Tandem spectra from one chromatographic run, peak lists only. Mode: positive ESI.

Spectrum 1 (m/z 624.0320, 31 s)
- 30-100%: 622.0290
- 10-30%: 540.0048
- 0-10%: 477.9877

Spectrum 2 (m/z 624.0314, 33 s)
- 30-100%: 622.0284
- 10-30%: 540.0045
- 0-10%: 477.9871

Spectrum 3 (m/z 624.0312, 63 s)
- 30-100%: 622.0281
- 10-30%: 540.0036
- 0-10%: 477.9865

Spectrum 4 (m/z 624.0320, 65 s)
- 30-100%: 622.0286
- 10-30%: 540.0042
- 0-10%: 477.9863 / 558.0145

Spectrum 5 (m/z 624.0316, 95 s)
- 30-100%: 622.0283
- 10-30%: 540.0040
- 0-10%: 477.9870 / 558.0137

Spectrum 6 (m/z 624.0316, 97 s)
- 30-100%: 622.0285
- 10-30%: 540.0033
- 0-10%: 477.9875

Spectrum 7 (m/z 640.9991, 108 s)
- 30-100%: 602.0157
- 10-30%: 123.9925 / 339.2067 / 386.7977 / 518.0114 / 524.8369 / 539.9999 / 582.0109 / 603.0316 / 617.9707

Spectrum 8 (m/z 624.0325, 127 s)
- 30-100%: 622.0289
- 10-30%: 540.0039
- 0-10%: 477.9879

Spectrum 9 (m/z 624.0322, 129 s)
- 30-100%: 622.0283
- 10-30%: 540.0051
- 0-10%: 477.9879 / 558.0148

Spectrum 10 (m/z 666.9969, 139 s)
- 30-100%: 622.0260
- 10-30%: 540.0090 / 623.0272
- 0-10%: 624.0245

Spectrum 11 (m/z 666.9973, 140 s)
- 30-100%: 622.0255
- 10-30%: 540.0040 / 558.0118 / 623.0287
- 0-10%: 455.9924 / 477.9854 / 602.0137 / 624.0406

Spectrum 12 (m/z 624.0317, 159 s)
- 30-100%: 622.0287
- 10-30%: 540.0046
- 0-10%: 477.9875 / 558.0151

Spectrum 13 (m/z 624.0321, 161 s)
- 30-100%: 622.0285
- 10-30%: 540.0046
- 0-10%: 477.9872

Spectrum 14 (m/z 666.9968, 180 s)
- 30-100%: 622.0256
- 10-30%: 540.0031 / 623.0335
- 0-10%: 398.9524 / 415.9670 / 472.1793 / 482.0262 / 602.0198 / 604.7261 / 622.1237

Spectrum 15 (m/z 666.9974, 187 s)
- 30-100%: 622.0293
- 10-30%: 539.9989 / 623.0334
- 0-10%: 289.9977 / 331.9547 / 406.7522 / 478.2241 / 558.0098 / 582.0324 / 596.0032

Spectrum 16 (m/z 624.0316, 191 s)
- 30-100%: 622.0286
- 10-30%: 540.0048
- 0-10%: 477.9886

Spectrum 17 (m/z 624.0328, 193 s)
- 30-100%: 622.0286
- 10-30%: 540.0045
- 0-10%: 477.9874 / 558.0151

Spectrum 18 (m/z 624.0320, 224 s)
- 30-100%: 622.0283
- 10-30%: 540.0038
- 0-10%: 477.9876 / 558.0147

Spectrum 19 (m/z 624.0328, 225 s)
- 30-100%: 622.0286
- 10-30%: 540.0046
- 0-10%: 477.9875

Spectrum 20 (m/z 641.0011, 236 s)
- 30-100%: 602.0195
- 10-30%: 331.9517 / 394.0326 / 414.8541 / 468.9324 / 498.0473 / 521.9951 / 582.0283 / 622.0344 / 637.9748

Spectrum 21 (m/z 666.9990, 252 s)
- 30-100%: 622.0261
- 10-30%: 540.0020 / 602.0145 / 623.0273
- 0-10%: 385.4429 / 412.8729 / 414.9799 / 521.7275 / 541.0061 / 639.6338

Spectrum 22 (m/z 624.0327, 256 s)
- 30-100%: 622.0289
- 10-30%: 540.0050
- 0-10%: 393.9698 / 477.9875 / 558.0145

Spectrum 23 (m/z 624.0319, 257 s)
- 30-100%: 622.0284
- 10-30%: 540.0042
- 0-10%: 477.9878

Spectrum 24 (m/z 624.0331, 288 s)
- 30-100%: 622.0284
- 10-30%: 540.0039
- 0-10%: 477.9870 / 558.0150

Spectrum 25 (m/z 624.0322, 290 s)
- 30-100%: 622.0286
- 10-30%: 540.0048
- 0-10%: 477.9881 / 558.0151

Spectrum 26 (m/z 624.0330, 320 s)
- 30-100%: 622.0287
- 10-30%: 540.0053
- 0-10%: 477.9884 / 558.0143

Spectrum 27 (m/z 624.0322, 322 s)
- 30-100%: 622.0285
- 10-30%: 540.0051
- 0-10%: 477.9881 / 558.0148

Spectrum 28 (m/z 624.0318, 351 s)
- 30-100%: 622.0291
- 10-30%: 540.0049
- 0-10%: 477.9886 / 558.0143

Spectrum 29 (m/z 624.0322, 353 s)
- 30-100%: 622.0291
- 10-30%: 540.0049
- 0-10%: 477.9881

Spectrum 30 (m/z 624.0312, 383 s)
- 30-100%: 622.0287
- 10-30%: 540.0054
- 0-10%: 477.9886 / 558.0159

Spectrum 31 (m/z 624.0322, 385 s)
- 30-100%: 622.0288
- 10-30%: 540.0049
- 0-10%: 475.9915 / 477.9891 / 558.0161

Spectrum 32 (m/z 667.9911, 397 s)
- 30-100%: 622.0261
- 10-30%: 540.0024 / 623.0282
- 0-10%: 477.9902 / 558.0228 / 623.8513

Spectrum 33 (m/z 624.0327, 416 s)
- 30-100%: 622.0286
- 10-30%: 540.0053
- 0-10%: 477.9875 / 558.0146

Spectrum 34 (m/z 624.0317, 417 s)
- 30-100%: 622.0290
- 10-30%: 540.0048
- 0-10%: 477.9883 / 558.0168

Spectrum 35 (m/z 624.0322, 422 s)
- 30-100%: 622.0289
- 10-30%: 540.0051
- 0-10%: 477.9879 / 558.0155

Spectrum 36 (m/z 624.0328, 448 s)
- 30-100%: 622.0288
- 10-30%: 540.0046
- 0-10%: 393.9693 / 477.9885 / 558.0157

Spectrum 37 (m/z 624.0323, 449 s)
- 30-100%: 622.0288
- 10-30%: 540.0047
- 0-10%: 477.9875 / 558.0153

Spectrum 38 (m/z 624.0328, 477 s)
- 30-100%: 622.0292
- 10-30%: 540.0044
- 0-10%: 477.9881

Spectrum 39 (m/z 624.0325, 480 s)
- 30-100%: 622.0285
- 10-30%: 540.0040
- 0-10%: 477.9880

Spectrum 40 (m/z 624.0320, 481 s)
- 30-100%: 622.0282
- 10-30%: 540.0051
- 0-10%: 477.9881

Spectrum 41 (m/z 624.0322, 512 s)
- 30-100%: 622.0288
- 10-30%: 540.0043
- 0-10%: 477.9884 / 558.0151

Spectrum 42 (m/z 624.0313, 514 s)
- 30-100%: 622.0289
- 10-30%: 540.0055
- 0-10%: 477.9879 / 558.0168

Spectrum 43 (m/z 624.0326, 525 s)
- 30-100%: 622.0287
- 10-30%: 540.0047
- 0-10%: 477.9877 / 558.0154

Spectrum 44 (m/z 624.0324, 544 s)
- 30-100%: 622.0284
- 10-30%: 540.0047
- 0-10%: 477.9878 / 558.0154

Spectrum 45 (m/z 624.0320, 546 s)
- 30-100%: 622.0284
- 10-30%: 540.0045
- 0-10%: 477.9874

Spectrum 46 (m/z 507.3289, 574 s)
- 30-100%: 507.3270
- 10-30%: 99.9739 / 189.0163 / 230.8946 / 329.8531 / 404.7946
- 0-10%: 255.9320 / 275.0643 / 394.3054 / 398.1870

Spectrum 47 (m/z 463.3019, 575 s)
- 30-100%: 463.2997
- 10-30%: 111.9662 / 131.0334 / 199.1031 / 228.8873
- 0-10%: 132.0936 / 175.9442 / 221.0907 / 260.1083 / 377.2835

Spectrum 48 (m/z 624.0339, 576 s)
- 30-100%: 622.0287
- 10-30%: 540.0053
- 0-10%: 477.9883 / 558.0157

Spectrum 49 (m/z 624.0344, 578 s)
- 30-100%: 622.0289
- 10-30%: 540.0048
- 0-10%: 477.9876

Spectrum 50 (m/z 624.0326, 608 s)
- 30-100%: 622.0292
- 10-30%: 540.0043
- 0-10%: 393.9698 / 477.9880 / 558.0153

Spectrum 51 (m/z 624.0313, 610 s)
- 30-100%: 622.0287
- 10-30%: 540.0054
- 0-10%: 475.9917 / 477.9888 / 558.0158

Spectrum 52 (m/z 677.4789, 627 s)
- 30-100%: 677.4799
- 10-30%: 312.9099 / 329.9828 / 339.9911 / 455.8662 / 469.1824 / 480.8840
- 0-10%: 133.9298 / 170.9884 / 316.9136

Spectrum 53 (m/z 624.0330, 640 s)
- 30-100%: 622.0286
- 10-30%: 540.0062
- 0-10%: 477.9881 / 558.0165

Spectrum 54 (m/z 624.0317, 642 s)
- 30-100%: 622.0293
- 10-30%: 540.0046
- 0-10%: 477.9873 / 558.0146

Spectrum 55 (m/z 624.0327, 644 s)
- 30-100%: 622.0292
- 10-30%: 540.0049
- 0-10%: 477.9872 / 558.0164

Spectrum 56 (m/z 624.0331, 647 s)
- 30-100%: 622.0287
- 10-30%: 540.0055
- 0-10%: 477.9891 / 558.0147

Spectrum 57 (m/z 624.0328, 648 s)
- 30-100%: 622.0286
- 10-30%: 540.0051
- 0-10%: 393.9702 / 477.9879 / 558.0150

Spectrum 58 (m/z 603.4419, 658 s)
- 30-100%: 603.4407
- 0-10%: 123.1133 / 135.9781 / 179.0107 / 184.8933 / 239.9431 / 256.8550 / 302.1220 / 336.1645 / 339.1780

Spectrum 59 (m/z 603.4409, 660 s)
- 30-100%: 603.4426
- 10-30%: 121.1013 / 162.9090 / 175.1304 / 211.1673 / 290.9329 / 545.1959 / 552.8436
- 0-10%: 195.0458 / 384.9670

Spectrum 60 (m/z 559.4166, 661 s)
- 30-100%: 559.4167
- 10-30%: 279.9715 / 304.2609 / 306.0735 / 345.3633 / 404.7584 / 435.7015 / 437.0884 / 460.0435 / 478.6678

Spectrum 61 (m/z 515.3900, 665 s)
- 30-100%: 515.3912
- 10-30%: 123.1089 / 136.0616 / 234.8987 / 331.2117 / 337.2003 / 381.8998 / 475.0565
- 0-10%: 272.9639 / 336.8464

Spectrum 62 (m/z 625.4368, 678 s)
- 30-100%: 622.0333 / 623.0353
- 10-30%: 540.0104
- 0-10%: 393.9700 / 477.9931 / 541.0121 / 558.0158

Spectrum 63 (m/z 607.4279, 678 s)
- 30-100%: 127.9929 / 129.9709 / 141.9734 / 142.0090 / 198.0340 / 310.1607 / 311.1669 / 312.1778 / 329.1787 / 347.1862

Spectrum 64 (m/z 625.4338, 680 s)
- 30-100%: 622.0278 / 623.0295
- 10-30%: 540.0023
- 0-10%: 351.9594 / 455.9855 / 475.9934 / 477.9887 / 541.0057 / 558.0133

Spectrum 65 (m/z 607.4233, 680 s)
- 30-100%: 129.9718 / 141.9694 / 170.0032 / 184.0165 / 188.0133 / 310.1573 / 311.1661 / 329.1740 / 330.1842 / 347.1841

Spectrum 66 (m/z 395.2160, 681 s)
- 30-100%: 156.9756 / 158.9922 / 170.9920 / 173.0090 / 174.9888 / 184.9855 / 185.0063 / 189.0043 / 313.1617 / 331.1746

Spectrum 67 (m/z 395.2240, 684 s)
- 30-100%: 156.9821 / 158.9962 / 170.9969 / 172.9897 / 173.0123 / 174.9925 / 181.0493 / 185.0103 / 189.0078 / 333.1769

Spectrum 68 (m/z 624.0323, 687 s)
- 30-100%: 622.0281
- 10-30%: 540.0046
- 0-10%: 477.9884 / 558.0144

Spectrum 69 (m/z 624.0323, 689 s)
- 30-100%: 622.0287
- 10-30%: 540.0039
- 0-10%: 477.9868 / 558.0143

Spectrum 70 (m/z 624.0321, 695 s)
- 30-100%: 622.0283
- 10-30%: 540.0052
- 0-10%: 477.9876 / 558.0140

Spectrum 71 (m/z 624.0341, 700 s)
- 30-100%: 622.0289
- 10-30%: 540.0053
- 0-10%: 393.9688 / 477.9881 / 558.0151

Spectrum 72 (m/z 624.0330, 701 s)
- 30-100%: 622.0287
- 10-30%: 540.0047
- 0-10%: 393.9702 / 475.9929 / 477.9881 / 558.0145

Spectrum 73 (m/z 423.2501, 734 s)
- 30-100%: 158.9948 / 170.9949 / 173.0081 / 174.9915 / 176.9845 / 181.0527 / 184.9849 / 189.0066 / 199.0001 / 341.1964

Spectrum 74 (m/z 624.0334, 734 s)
- 30-100%: 622.0288
- 10-30%: 540.0055
- 0-10%: 477.9885 / 558.0155

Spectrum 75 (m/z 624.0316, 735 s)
- 30-100%: 622.0284
- 10-30%: 540.0046
- 0-10%: 477.9880 / 558.0141

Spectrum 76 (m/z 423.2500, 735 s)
- 30-100%: 158.9947 / 170.9943 / 173.0103 / 174.9887 / 184.9846 / 185.0092 / 187.0245 / 189.0047 / 199.0248 / 341.1956

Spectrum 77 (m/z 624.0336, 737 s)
- 30-100%: 622.0289
- 10-30%: 540.0047
- 0-10%: 393.9694 / 477.9883 / 558.0160

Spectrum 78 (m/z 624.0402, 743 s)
- 30-100%: 622.0358
- 10-30%: 540.0099
- 0-10%: 393.9729 / 455.9928 / 477.9925 / 558.0220

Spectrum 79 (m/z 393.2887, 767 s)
- 30-100%: 149.0195
- 10-30%: 134.0943 / 167.0302 / 173.0068 / 174.9853 / 184.9823 / 185.0034 / 199.0179 / 213.0417
- 0-10%: 313.1555

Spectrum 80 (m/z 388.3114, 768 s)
- 30-100%: 149.0192
- 10-30%: 167.0315 / 352.1721
- 0-10%: 96.0228 / 117.9576 / 127.9747 / 200.0146 / 201.0026 / 247.9230 / 260.8892

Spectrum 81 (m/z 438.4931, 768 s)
- 30-100%: 149.0204 / 438.4924
- 10-30%: 150.0251
- 0-10%: 101.1140 / 113.1027 / 123.0778 / 184.0150 / 197.1435 / 265.1542 / 332.0850

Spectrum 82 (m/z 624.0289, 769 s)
- 30-100%: 622.0250
- 10-30%: 540.0015
- 0-10%: 477.9836

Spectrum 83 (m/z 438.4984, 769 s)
- 30-100%: 149.0229 / 438.4979
- 10-30%: 141.9604 / 150.0269 / 151.1897 / 173.0130 / 202.0325 / 214.2453
- 0-10%: 270.0679 / 326.2220

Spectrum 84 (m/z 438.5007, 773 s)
- 30-100%: 438.5020
- 10-30%: 101.0780 / 149.0237 / 153.0269 / 168.0744 / 174.9936 / 212.9999 / 243.0974 / 332.1786 / 377.2143

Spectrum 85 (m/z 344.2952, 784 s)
- 30-100%: 344.2970
- 10-30%: 126.9720 / 144.9768 / 234.9026 / 235.9022 / 244.1770 / 276.9070 / 285.7990 / 328.2636
- 0-10%: 188.9590

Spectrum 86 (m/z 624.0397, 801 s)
- 30-100%: 622.0361
- 10-30%: 540.0131
- 0-10%: 477.9940 / 558.0229

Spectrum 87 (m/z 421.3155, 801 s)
- 30-100%: 365.2499 / 421.3149
- 10-30%: 149.0246 / 173.0142 / 189.0070 / 196.0853 / 200.9979 / 309.1864 / 310.1941 / 366.2551

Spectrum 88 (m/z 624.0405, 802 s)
- 30-100%: 622.0370
- 10-30%: 540.0132
- 0-10%: 475.9991 / 477.9948 / 558.0248

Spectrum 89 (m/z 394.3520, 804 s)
- 30-100%: 394.3520
- 10-30%: 134.0982
- 0-10%: 116.9763 / 133.0914 / 135.1021 / 185.0118 / 282.2307 / 322.2582 / 323.2638 / 324.2659

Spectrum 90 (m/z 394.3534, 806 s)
- 30-100%: 394.3529
- 10-30%: 134.0990
- 0-10%: 106.0679 / 135.1018 / 322.2579 / 323.2641 / 324.2689

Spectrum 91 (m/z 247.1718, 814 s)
- 30-100%: 124.0897
- 10-30%: 122.0733 / 148.0884 / 165.1167
- 0-10%: 60.9597 / 73.9379 / 109.1019 / 126.0742 / 147.1138 / 228.1571

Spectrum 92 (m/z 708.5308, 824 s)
- 30-100%: 439.2173 / 495.2762 / 551.3419 / 607.4099 / 608.4094 / 663.4719
- 10-30%: 440.2224 / 496.2845 / 552.3397 / 664.4716

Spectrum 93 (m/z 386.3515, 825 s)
- 30-100%: 386.3499
- 10-30%: 184.8922 / 255.0754 / 370.3195
- 0-10%: 147.1191 / 163.1525 / 171.9828 / 201.0464 / 233.0283 / 284.2101

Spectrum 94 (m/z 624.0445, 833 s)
- 30-100%: 622.0430
- 10-30%: 540.0181
- 0-10%: 477.9969

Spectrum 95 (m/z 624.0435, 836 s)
- 30-100%: 622.0396
- 10-30%: 540.0154
- 0-10%: 477.9972 / 558.0244

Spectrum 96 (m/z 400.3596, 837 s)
- 30-100%: 400.3602
- 10-30%: 254.9344
- 0-10%: 162.0546 / 165.1258 / 180.9571 / 183.0864 / 208.1307 / 229.9560 / 273.2082 / 306.2757

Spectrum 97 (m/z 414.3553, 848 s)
- 30-100%: 414.3564
- 10-30%: 218.1309
- 0-10%: 191.0945 / 225.1231 / 273.0761 / 320.2508 / 369.1401 / 369.2241 / 371.2244 / 411.3321

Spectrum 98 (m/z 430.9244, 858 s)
- 30-100%: 428.3980 / 429.4011
- 10-30%: 158.9658 / 163.1111 / 195.0758 / 226.9563 / 249.1439 / 304.0816 / 412.3680 / 428.7411

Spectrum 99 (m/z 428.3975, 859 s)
- 30-100%: 428.3956
- 0-10%: 104.0150 / 109.1034 / 158.9643 / 190.9053 / 199.0026 / 255.0669 / 314.1875 / 343.2833 / 374.0554

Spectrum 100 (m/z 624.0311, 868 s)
- 30-100%: 622.0282
- 10-30%: 540.0053
- 0-10%: 475.9932 / 477.9919 / 558.0196 / 624.0320

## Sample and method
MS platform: maXis
This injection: method: aqueous extract, maXis; run type: blank
Project: Human dataset
Repository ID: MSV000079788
